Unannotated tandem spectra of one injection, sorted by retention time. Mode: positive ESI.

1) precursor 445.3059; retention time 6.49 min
m/z	Intensity
57.0705	10
74.0970	100
75.1003	4
253.1585	24
254.1620	5
313.1796	20
314.1825	5

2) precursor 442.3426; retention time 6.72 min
m/z	Intensity
57.0705	9
60.0450	5
74.0970	90
75.1002	4
171.1169	5
172.1247	7
195.1166	5
209.1323	3
236.1555	3
251.1791	100
252.1826	22
310.2164	21
311.2204	6
330.2067	4

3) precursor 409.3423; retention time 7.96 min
m/z	Intensity
57.0706	10
60.0451	11
74.0970	100
75.1001	4
95.0861	4
191.1793	40
192.1829	6
259.2047	4
276.2324	7
318.2429	3

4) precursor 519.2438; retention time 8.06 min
m/z	Intensity
74.0970	9
346.2136	5
375.2044	3
390.2271	3
405.2507	100
406.2540	28
407.2567	4
519.2435	55

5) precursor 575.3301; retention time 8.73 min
m/z	Intensity
57.0706	11
60.0450	42
74.0970	100
75.1001	5
81.0701	5
93.0700	5
95.0857	5
104.0705	5
105.0698	3
107.0855	3
109.1015	3
121.1010	4
122.0812	24
131.0851	3
133.1010	4
159.1166	3
211.1466	4
227.1792	7
269.1899	16
270.1924	4
383.1805	5

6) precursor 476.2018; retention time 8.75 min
m/z	Intensity
60.0451	14
74.0970	18
95.0859	3
107.0861	3
362.2085	100
363.2116	27
364.2172	4
476.2010	45

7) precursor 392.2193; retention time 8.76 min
m/z	Intensity
57.0705	9
60.0450	3
74.0970	100
145.0647	4
159.0802	17
174.1851	3
185.0959	28
219.1742	14
245.2264	6
392.2187	13

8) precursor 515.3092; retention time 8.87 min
m/z	Intensity
57.0705	10
60.0452	4
74.0970	100
75.1003	5
81.0705	3
85.0653	11
95.0860	3
107.0859	3
209.1333	3
251.1792	8

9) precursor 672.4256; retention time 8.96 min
m/z	Intensity
74.0970	5
109.1014	4
121.1013	3
131.0855	4
133.1012	3
147.0804	8
149.0958	3
171.1169	4
173.1325	8
187.1116	100
188.1151	15
189.1281	7
199.1115	3
211.1482	4
227.1428	4
253.1949	10
269.1897	15
270.1926	4
271.2057	5
299.2006	9
300.1985	5
315.1953	4
485.3048	9
486.3086	3

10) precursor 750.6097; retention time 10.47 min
m/z	Intensity
57.0705	12
72.0813	11
74.0970	100
75.1002	4
81.0704	4
86.0969	42
95.0859	5
109.1013	4
121.1012	3
173.1322	4
177.0544	4
191.1791	4
231.1702	11
419.3629	4
447.3572	5

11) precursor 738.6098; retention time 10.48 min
m/z	Intensity
57.0705	13
74.0969	100
75.1002	5
86.0968	76
87.1001	4
95.0859	3
132.1019	4
199.1803	5
227.1754	3
245.1856	13
393.3469	7
421.3417	7

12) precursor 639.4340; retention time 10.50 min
m/z	Intensity
57.0705	13
60.0450	4
69.0705	8
74.0970	100
75.1002	5
81.0704	4
83.0861	4
95.0858	6
107.0857	3
109.1015	4
121.1013	4
171.1166	3
191.1792	6
507.3075	11
508.3102	4

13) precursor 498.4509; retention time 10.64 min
m/z	Intensity
57.0705	12
74.0969	100
75.1003	5
95.0860	4
109.1009	3
191.1788	4

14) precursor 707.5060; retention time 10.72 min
m/z	Intensity
57.0705	12
74.0969	100
75.1003	3
81.0703	5
95.0858	4
191.1793	6
707.5074	18

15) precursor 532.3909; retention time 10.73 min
m/z	Intensity
57.0705	10
74.0969	100
75.1002	5

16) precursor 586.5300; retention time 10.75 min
m/z	Intensity
57.0705	10
74.0970	100
75.1003	5
395.3675	4
412.3932	8
454.4039	15
455.4073	5
513.4414	5

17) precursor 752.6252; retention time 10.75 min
m/z	Intensity
57.0705	14
72.0814	13
74.0970	100
75.1002	4
86.0969	40
95.0858	4
185.1649	3
191.1793	4
231.1699	10
421.3788	5
449.3747	5

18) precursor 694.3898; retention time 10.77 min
m/z	Intensity
57.0705	12
60.0451	4
69.0704	3
74.0969	100
75.1003	4
81.0705	5
95.0859	5
109.1015	4
121.1012	4
135.1168	3
191.1792	11

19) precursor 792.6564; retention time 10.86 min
m/z	Intensity
57.0705	14
69.0705	3
74.0970	100
75.1003	4
81.0704	4
86.0969	62
87.1002	3
95.0859	3
191.1795	4
199.1804	5
245.1858	12
447.3940	5
475.3896	6

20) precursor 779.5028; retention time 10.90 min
m/z	Intensity
57.0705	14
74.0970	100
75.1003	4
95.0859	3
109.1015	4
154.1225	15
238.1800	4

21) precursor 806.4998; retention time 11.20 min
m/z	Intensity
57.0705	13
72.0814	3
74.0970	100
75.1003	4
81.0705	3
86.0969	12
95.0859	4
109.1014	3
121.1014	3
191.1794	4
695.4612	6

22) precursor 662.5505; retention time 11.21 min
m/z	Intensity
57.0706	11
74.0970	100
75.1003	5
81.0705	3
95.0860	5
109.1015	4
191.1794	11

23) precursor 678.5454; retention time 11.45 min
m/z	Intensity
57.0706	12
69.0705	3
74.0970	100
75.1002	4
81.0705	5
95.0859	6
109.1013	4
121.1014	3
135.1172	3
191.1793	14

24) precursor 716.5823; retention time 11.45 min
m/z	Intensity
57.0705	13
74.0970	100
75.1003	4
81.0704	4
95.0859	4
109.1015	3
119.0493	3
147.0440	37
148.0474	4
173.1322	3
191.1792	9

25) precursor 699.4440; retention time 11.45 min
m/z	Intensity
57.0706	4
74.0970	28
119.0493	10
147.0440	100
148.0473	11
191.1793	5

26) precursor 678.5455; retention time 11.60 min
m/z	Intensity
57.0705	12
74.0970	100
75.1002	4
81.0703	5
95.0858	7
109.1014	5
135.1168	4
173.1323	4
191.1792	12
216.8426	4
317.2101	3

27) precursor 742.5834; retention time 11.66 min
m/z	Intensity
57.0706	14
69.0704	3
71.0861	11
74.0970	33
81.0704	4
95.0860	6
109.1015	4
173.1326	5
233.1898	3
255.2315	100
256.2350	19
382.1983	4

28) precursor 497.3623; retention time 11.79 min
m/z	Intensity
90.9771	6
158.9641	3
231.0650	100
232.0683	15
497.3619	39

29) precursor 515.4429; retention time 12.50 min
m/z	Intensity
74.0970	4
81.0701	2
90.9772	4
107.9667	2
203.9393	1
217.1624	10
303.3200	2
515.4433	100

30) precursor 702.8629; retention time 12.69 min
m/z	Intensity
57.0705	5
74.0970	32
81.0703	4
89.0601	11
90.9770	71
95.0861	6
109.1012	3
133.0861	3
133.1012	3
158.9640	61
191.1796	7
226.9512	100
227.9549	5
294.9376	3
362.9264	5

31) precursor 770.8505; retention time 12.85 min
m/z	Intensity
57.0705	10
69.0705	3
74.0970	49
81.0704	5
90.9771	65
95.0862	5
109.1016	5
149.0960	3
158.9640	54
165.0906	4
191.1793	4
226.9513	100
227.9554	5
283.2630	28
284.2663	8
294.9381	4
362.9250	10

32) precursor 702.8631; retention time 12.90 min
m/z	Intensity
57.0704	3
74.0970	17
81.0704	4
89.0601	7
90.9771	75
95.0859	5
133.0862	3
158.9640	64
191.1787	4
226.9512	100
227.9550	4
362.9268	5

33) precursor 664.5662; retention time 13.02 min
m/z	Intensity
57.0705	31
69.0705	4
71.0861	4
74.0970	100
75.1004	4
81.0703	5
90.9771	11
95.0860	7
109.1015	4
119.0855	3
121.1011	5
147.1164	4
158.9635	6
191.1793	9
218.2572	5
226.9509	8
311.2942	43
312.2977	5
327.0778	9
328.0808	9
383.1406	11
384.1426	13
439.2016	11
440.2067	21
441.2082	4
495.2645	13
496.2688	34
497.2694	6
551.3271	4
552.3303	13
553.3296	4
608.3912	3

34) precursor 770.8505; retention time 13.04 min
m/z	Intensity
57.0706	5
74.0970	36
81.0703	3
90.9771	59
95.0859	4
158.9641	55
218.1159	5
226.9514	100
227.9549	4
294.9389	4
362.9264	10

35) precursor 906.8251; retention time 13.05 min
m/z	Intensity
74.0970	43
81.0702	4
90.9771	42
95.0858	6
109.1013	4
135.1169	4
158.9641	50
191.1792	6
218.2429	6
226.9513	100
227.9545	4
294.9387	5
362.9256	20
430.9130	7

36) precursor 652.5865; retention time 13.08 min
m/z	Intensity
57.0706	12
74.0970	100
75.1002	4
81.0704	4
95.0857	5
109.1013	3
135.1170	3
191.1794	13

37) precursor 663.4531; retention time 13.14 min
m/z	Intensity
55.0280	3
57.0706	47
74.0970	45
81.0705	4
90.9771	6
95.0860	5
109.1014	4
147.1172	4
158.9637	4
191.1797	6
226.9523	5
251.0470	5
311.2939	21
327.0776	46
328.0807	8
383.1404	57
384.1431	14
439.2029	73
440.2066	22
441.2078	3
495.2657	100
496.2686	36
497.2692	7
551.3286	37
552.3317	18
553.3315	3
607.3889	8
608.3901	4

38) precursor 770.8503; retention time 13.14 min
m/z	Intensity
57.0705	5
74.0970	27
90.9771	60
95.0858	3
158.9640	57
226.9512	100
227.9540	3
294.9396	3
362.9253	9

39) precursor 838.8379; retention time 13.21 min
m/z	Intensity
74.0970	40
90.9771	49
95.0858	5
158.9640	50
191.1788	4
226.9513	100
227.9553	5
294.9382	5
303.3274	3
362.9261	18
430.9131	5

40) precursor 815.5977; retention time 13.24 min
m/z	Intensity
57.0705	7
74.0970	38
77.9538	4
81.0703	4
95.0860	4
109.1013	3
191.1787	5
303.3357	4
305.2440	5
347.2923	25
348.2947	6
377.3020	3
535.2694	4
536.2725	10
537.2764	9
701.6049	100
702.6086	60
703.6147	14
815.5933	24

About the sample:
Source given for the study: environmental samples
Instrument: Q Exactive HF
Preparation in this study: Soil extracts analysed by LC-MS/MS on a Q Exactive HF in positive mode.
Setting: forest
Material: forest soil
Method: positive mode LC-MS/MS, Q Exactive HF
Dataset: Tuebingen Forest Soil Meta-Metabolome
Keywords: Soil, Meta-Metabolome
Accession: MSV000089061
